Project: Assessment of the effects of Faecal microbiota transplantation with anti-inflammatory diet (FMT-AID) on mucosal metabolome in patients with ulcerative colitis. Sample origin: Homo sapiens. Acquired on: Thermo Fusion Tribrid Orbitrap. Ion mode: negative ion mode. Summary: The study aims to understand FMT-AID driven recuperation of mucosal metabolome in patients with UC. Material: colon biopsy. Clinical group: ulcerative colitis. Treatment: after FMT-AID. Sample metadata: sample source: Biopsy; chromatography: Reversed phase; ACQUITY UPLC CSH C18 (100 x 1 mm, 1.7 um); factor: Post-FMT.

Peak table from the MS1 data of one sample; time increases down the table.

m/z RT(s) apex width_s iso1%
239.9031 299 1.1e5 201 -
91.0035 301 5.6e6 11 -
263.0093 303 2.3e5 211 -
415.2313 308 1.8e5 9 19
189.0768 308 1.4e5 9 -
91.0035 310 5.5e6 14 -
382.1007 315 1.2e5 11 14
117.0555 317 3.8e5 11 6
91.0035 319 5.6e6 11 -
145.0505 321 5.0e5 9 6
271.0702 324 2.9e5 9 12
203.0826 324 2.6e5 9 12
91.0035 328 5.7e6 16 -
186.0560 328 2.9e5 9 10
245.1297 328 2.3e5 9 14
291.1352 328 1.3e5 9 19
112.9855 330 1.2e6 27 -
246.0807 333 1.5e5 9 -
181.0506 333 1.1e5 9 -
91.0035 338 5.5e6 7 -
116.9284 340 1.1e6 18 -
112.9855 342 1.2e6 5 -
89.0243 344 1.5e6 18 -
112.9855 344 1.2e6 18 -
91.0035 346 5.7e6 11 -
91.0035 353 5.6e6 7 -
89.0243 353 1.4e6 12 -
91.0035 358 5.6e6 14 -
137.0243 358 3.2e5 9 8
91.0035 362 5.5e6 7 -
91.0035 365 5.6e6 7 -
116.9284 365 1.1e6 14 -
91.0035 369 5.5e6 7 0
89.0243 369 1.5e6 7 -
116.9284 369 1.1e6 9 -
91.0035 372 5.5e6 7 0
112.9855 372 1.3e6 11 -
146.9658 372 2.0e5 210 -
89.0243 374 1.4e6 73 -
206.0459 374 2.2e5 9 -
91.0035 376 5.6e6 7 -
392.1201 376 1.7e5 78 16
174.9560 377 1.2e6 192 -
112.9855 379 1.3e6 20 -
91.0035 381 5.7e6 5 -
91.0035 383 5.6e6 7 -
89.0243 383 1.4e6 9 -
112.9855 383 1.2e6 7 -
91.0035 388 5.7e6 9 -
194.0459 388 1.2e6 9 -
121.0293 392 2.7e5 385 8
91.0035 393 5.5e6 7 -
91.0035 399 5.6e6 11 -
650.7917 399 1.1e5 9 64
194.0459 402 1.8e6 48 10
112.9855 404 1.2e6 12 -
159.0662 404 3.5e5 11 8
91.0035 406 5.4e6 5 -
91.0035 409 5.3e6 7 -
262.0335 409 1.1e5 51 -
434.1306 411 1.2e5 55 19
91.0035 415 5.7e6 18 -
488.1711 417 1.6e5 14 19
190.0510 425 1.9e5 9 8
241.1195 427 1.5e5 11 11
165.0192 429 2.9e5 89 10
221.9469 429 2.1e5 279 6
91.0035 434 5.6e6 9 -
131.0712 438 4.0e5 14 6
460.2415 438 3.3e5 9 20
89.0243 441 1.2e6 11 -
91.0035 443 5.5e6 9 -
112.9855 447 1.2e6 9 -
116.9284 447 1.0e6 11 -
180.9732 447 1.4e5 322 -
91.0035 449 5.5e6 7 -
165.0556 450 2.0e5 12 10
186.1135 450 1.3e5 11 9
112.9855 452 1.3e6 12 -
91.0035 454 5.6e6 11 -
329.1244 454 3.6e5 12 17
91.0035 461 5.5e6 9 -
183.0662 465 2.4e5 9 10
179.0349 465 1.1e5 12 11
91.0035 466 5.5e6 7 -
173.0819 468 1.3e6 9 9
195.0639 468 1.2e5 9 -
449.2043 470 5.8e5 7 21
202.1085 470 1.6e5 11 9
89.0243 472 1.1e6 11 -
112.9855 472 1.1e6 7 -
116.9284 472 1.0e6 9 -
115.9206 472 7.0e5 11 1
130.9441 472 6.9e5 9 -
100.9335 472 6.5e5 9 -
241.1083 473 1.1e5 9 -
91.0035 475 5.5e6 28 -
89.0243 475 1.2e6 36 -
116.9284 475 1.1e6 50 -
112.9855 479 1.2e6 9 -
171.0662 480 4.9e5 16 9
115.9206 484 7.3e5 7 -
151.0399 484 1.3e5 12 7
130.9440 486 8.4e5 18 -
343.1400 489 2.9e6 9 17
333.1112 489 2.9e5 11 18
261.1345 489 1.2e5 9 -
297.1345 491 3.5e5 12 16
173.0819 491 1.9e5 9 -
193.0506 498 1.0e6 9 10
261.0382 498 1.3e5 9 -
91.0035 500 5.1e6 7 -
91.0035 504 5.3e6 20 -
187.0976 504 2.1e6 9 10
209.0795 504 2.0e5 9 -
137.0243 505 3.3e5 27 7
145.0869 507 2.5e5 11 8
359.1250 507 1.6e5 9 -
112.9855 509 1.2e6 34 -
232.0594 512 1.7e5 116 -
91.0036 514 5.1e6 7 -
116.9284 514 1.1e6 12 -
130.9441 514 9.6e5 18 -
89.0243 516 9.8e5 30 -
214.1449 516 1.4e5 9 -
91.0035 518 5.2e6 20 -
454.2214 523 1.3e5 7 22
159.1026 523 1.2e5 9 -
116.9283 525 1.1e6 27 -
115.9205 525 9.9e5 21 -
201.1132 528 5.8e5 9 11
405.1921 528 1.1e5 7 -
190.9284 530 1.1e5 85 -
192.9288 532 1.2e5 180 -
294.9860 534 1.1e5 12 -
91.0035 536 5.1e6 7 -
112.9855 536 1.5e6 9 2
242.9436 536 2.9e5 298 -
310.9311 536 1.6e5 234 -
228.1606 537 2.4e5 7 -
112.9855 539 1.4e6 36 2
230.9970 539 2.1e5 75 -
248.9606 539 1.6e5 233 -
159.1026 539 1.5e5 9 7
91.0035 541 5.1e6 14 -
272.1869 543 1.0e5 7 -
116.9283 546 1.1e6 29 -
179.0713 546 2.9e5 7 10
385.2233 546 2.4e5 7 23
251.0926 546 1.7e5 7 15
221.0820 550 2.3e5 11 15
215.1289 550 2.2e5 9 11
552.3674 552 1.4e5 36 -
242.1763 555 3.8e6 7 14
251.1290 555 3.5e5 9 17
310.1638 555 2.5e5 7 -
313.1195 555 2.5e5 9 17
369.2284 557 1.0e6 9 22
193.0870 557 8.6e5 9 11
249.1134 557 1.8e5 9 16
367.2127 557 1.4e5 7 -
380.2211 557 1.4e5 7 -
130.9440 559 1.3e6 52 -
390.2499 559 7.1e5 7 21
462.2991 559 6.6e5 30 24
383.2440 559 4.8e5 11 21
253.1447 559 4.7e5 9 14
251.0926 559 2.3e5 9 15
207.1027 559 2.0e5 9 12
286.2026 559 1.2e5 7 -
100.9334 560 1.3e6 57 -
115.9205 560 1.3e6 73 -
351.2179 562 7.7e6 7 22
419.2053 562 5.9e5 7 24
333.2073 562 4.5e5 7 19
660.1680 562 4.2e5 9 37
387.1945 562 2.7e5 7 -
173.1183 562 2.0e5 9 8
329.2335 562 2.0e5 11 20
414.2135 562 1.9e5 7 -
315.1967 562 1.8e5 7 -
451.1431 562 1.6e5 7 -
269.1396 562 1.4e5 11 15
309.1708 564 3.1e5 9 17
500.2784 564 2.1e5 23 27
429.2131 564 1.5e5 9 -
513.2455 564 1.5e5 7 -
353.2334 566 5.2e5 7 20
229.1446 566 1.4e5 7 -
367.2128 568 8.2e5 9 21
420.2505 569 2.9e7 11 25
374.2450 569 4.1e6 11 23
410.2219 571 6.6e5 13 -
297.1197 571 2.2e5 5 -
207.1391 571 1.2e5 9 -
437.2405 573 4.2e5 13 21
459.2025 573 2.6e5 7 -
309.1709 575 1.7e6 9 18
506.1963 575 5.3e5 16 26
239.1290 575 3.6e5 9 13
236.1055 575 1.8e5 7 -
668.4284 575 1.8e5 5 46
361.1634 575 1.7e5 9 21
221.1547 575 1.1e5 7 -
293.1761 577 4.9e6 9 18
568.3621 578 7.5e6 18 31
333.2072 578 8.9e5 9 22
636.3496 578 2.8e5 12 31
320.2233 578 2.2e5 7 -
464.3146 578 2.0e5 18 27
558.3335 578 1.2e5 14 26
315.1967 578 1.2e5 7 19
243.1603 580 5.1e5 7 -
510.3224 580 4.3e5 55 34
702.4856 580 1.6e5 12 46
395.2439 582 2.3e6 7 25
450.2990 582 1.0e6 14 22
187.1339 582 5.4e5 7 11
345.2283 582 3.4e5 5 -
379.2491 582 2.6e5 7 -
441.2494 582 1.9e5 5 -
393.2284 582 1.8e5 5 -
431.2206 582 1.5e5 5 -
741.4377 582 1.4e5 7 47
327.2331 584 6.0e6 25 25
459.2025 584 4.9e5 9 25
263.1654 584 1.5e5 7 -
270.2076 584 1.2e5 5 -
231.1603 584 1.2e5 9 -
283.2433 584 1.2e5 25 23
194.0822 585 2.6e5 11 -
435.2502 587 1.1e7 7 25
351.2178 587 4.4e5 7 21
471.2268 587 3.8e5 7 22
291.1603 587 1.8e5 7 -
507.2717 587 1.0e5 7 24
433.2345 591 3.8e5 9 23
390.2399 593 2.2e6 7 23
267.1140 593 1.9e5 9 -
303.2331 596 1.3e7 23 22
480.3096 596 8.6e6 25 26
335.2228 596 3.3e5 14 23
403.1583 596 1.9e5 25 19
266.1036 598 1.3e6 9 15
488.3146 598 1.9e5 36 25
548.2971 600 2.1e5 27 26
371.2204 600 1.3e5 27 -
311.2228 601 1.2e5 9 19
279.1968 605 1.5e6 9 18
233.1548 605 4.2e5 9 15
279.2331 607 4.9e5 21 20
130.9440 609 1.6e6 21 -
100.9334 609 1.4e6 41 -
277.1447 609 1.5e5 9 -
343.2491 610 3.5e5 9 19
315.1966 612 1.6e5 7 23
221.1548 612 1.3e5 5 -
293.2124 614 2.7e5 9 21
281.2124 614 2.5e5 5 -
594.3778 616 1.5e6 18 31
315.2542 616 1.7e5 11 21
379.1582 616 1.2e5 21 16
91.0035 617 4.0e6 18 -
317.2124 617 6.6e5 9 23
506.3253 621 1.5e6 14 27
269.2124 621 1.9e5 11 19
599.3206 621 1.6e5 39 29
524.2994 623 2.1e5 117 -
778.5612 623 1.2e5 36 -
271.2280 625 6.4e5 7 16
567.3108 625 2.9e5 7 34
498.3550 625 1.8e5 7 -
363.2154 625 1.6e5 7 -
295.2281 626 4.9e6 7 20
481.3648 626 1.6e6 7 30
250.1450 626 4.4e5 7 -
346.1449 626 2.2e5 9 24
307.2281 626 2.1e5 7 -
471.3360 626 1.8e5 7 28
371.2440 628 1.8e5 9 20
319.2280 630 8.8e6 9 22
276.1607 630 6.0e5 7 16
387.2154 630 2.2e5 7 23
498.2628 630 2.1e5 16 26
301.2174 630 1.1e5 7 -
329.2487 632 1.6e6 14 22
343.2279 632 4.2e5 7 24
512.2994 632 2.0e5 7 25
655.3605 632 1.3e5 5 -
311.2230 632 1.1e5 7 -
91.0035 635 4.0e6 14 -
326.1878 635 4.8e5 125 -
298.1565 635 2.0e5 126 -
419.3015 635 1.8e5 11 26
417.2859 635 1.7e5 14 24
327.1802 635 1.2e5 119 20
355.3219 637 9.7e5 12 23
297.2437 637 3.7e5 11 20
347.1716 637 3.3e5 7 -
437.2910 639 1.9e6 7 26
391.2855 639 1.5e6 7 25
321.2437 639 9.0e5 7 21
345.2436 639 3.7e5 9 23
459.2730 639 1.7e5 7 -
450.2628 642 3.8e5 9 23
538.3151 642 3.0e5 9 27
464.3148 644 9.0e6 16 26
551.3856 644 2.0e5 7 33
532.3021 644 1.4e5 16 26
500.2784 646 3.2e6 18 26
524.2783 646 7.1e5 20 26
305.2488 646 5.8e5 28 21
255.2331 648 1.1e5 16 18
91.0035 650 4.0e6 18 -
329.2487 650 2.7e6 14 23
325.1844 650 2.5e6 125 -
311.1688 650 2.3e6 128 -
339.2000 650 1.5e6 119 21
297.1532 650 1.1e6 130 -
436.3433 650 2.9e5 9 26
347.2592 651 3.8e5 9 24
323.2594 651 2.5e5 7 20
297.2437 651 2.4e5 12 18
564.3307 653 8.9e5 9 28
588.3308 653 3.2e5 9 29
299.2593 655 8.7e5 11 19
476.2783 657 1.6e6 9 25
526.2940 657 6.8e5 16 28
554.3828 657 1.8e5 14 30
492.3461 658 1.3e5 23 30
466.3303 660 7.9e5 12 25
249.1497 660 7.9e5 9 16
502.2940 660 3.3e5 11 25
394.3327 660 1.0e5 23 23
490.3304 662 6.2e5 18 25
417.2413 662 2.2e5 112 -
391.2256 662 1.5e5 114 -
419.2569 664 1.1e5 112 -
540.3308 666 4.7e6 9 28
495.3093 666 1.1e6 12 25
115.9205 666 1.1e6 9 -
582.5104 666 3.3e5 30 36
452.2784 669 3.6e6 9 23
100.9334 669 1.6e6 30 -
271.2280 669 1.2e5 9 -
130.9440 671 1.9e6 9 -
115.9205 671 1.7e6 9 -
333.2565 671 1.3e6 101 19
281.2487 671 8.0e5 16 19
485.2815 671 1.8e5 18 27
265.1481 673 7.0e5 128 12
312.1722 673 4.1e5 126 -
513.2752 673 2.7e5 101 -
381.1740 673 1.8e5 16 17
460.2834 673 1.6e5 9 22
746.5137 673 1.3e5 28 43
473.2827 673 1.1e5 103 -
483.2730 673 1.0e5 117 24
100.9334 674 1.7e6 34 -
528.3096 674 5.8e5 11 27
393.2778 674 2.4e5 14 22
750.5454 674 1.4e5 50 51
478.3299 674 1.2e5 12 26
566.3464 676 1.3e6 11 29
130.9440 678 1.8e6 30 -
695.4279 678 1.5e6 11 45
403.3066 678 2.7e5 16 24
478.2941 680 6.6e6 9 25
693.4125 682 2.2e5 9 40
331.2644 683 1.4e6 16 24
115.9205 683 1.3e6 21 -
384.2546 683 1.1e6 41 27
377.2827 685 2.2e5 80 -
271.2280 687 4.2e5 11 16
436.2835 689 4.3e6 9 23
301.2174 690 3.8e5 9 22
419.3016 690 2.7e5 11 24
466.2940 690 2.7e5 9 21
449.3121 692 3.4e5 9 24
327.2542 692 2.2e5 12 20
592.3623 692 2.0e5 11 33
504.3097 694 2.5e5 11 24
365.2465 694 2.3e5 11 -
722.5135 694 2.2e5 43 43
526.3516 694 1.3e5 11 29
91.0035 698 4.0e6 28 -
438.2991 698 2.2e5 11 21
582.5105 699 4.5e5 23 38
462.2992 703 1.4e6 11 25
410.2702 703 1.7e5 27 -
480.3097 705 3.0e5 12 25
100.9334 706 2.5e6 11 -
375.2753 708 5.6e5 14 21
365.2465 708 2.6e5 14 21
115.9205 712 2.6e6 27 -
131.9442 714 3.3e5 43 -
304.9142 714 2.5e5 30 6
110.9756 714 1.8e5 78 -
98.9390 714 1.2e5 50 -
146.9232 714 1.1e5 27 -
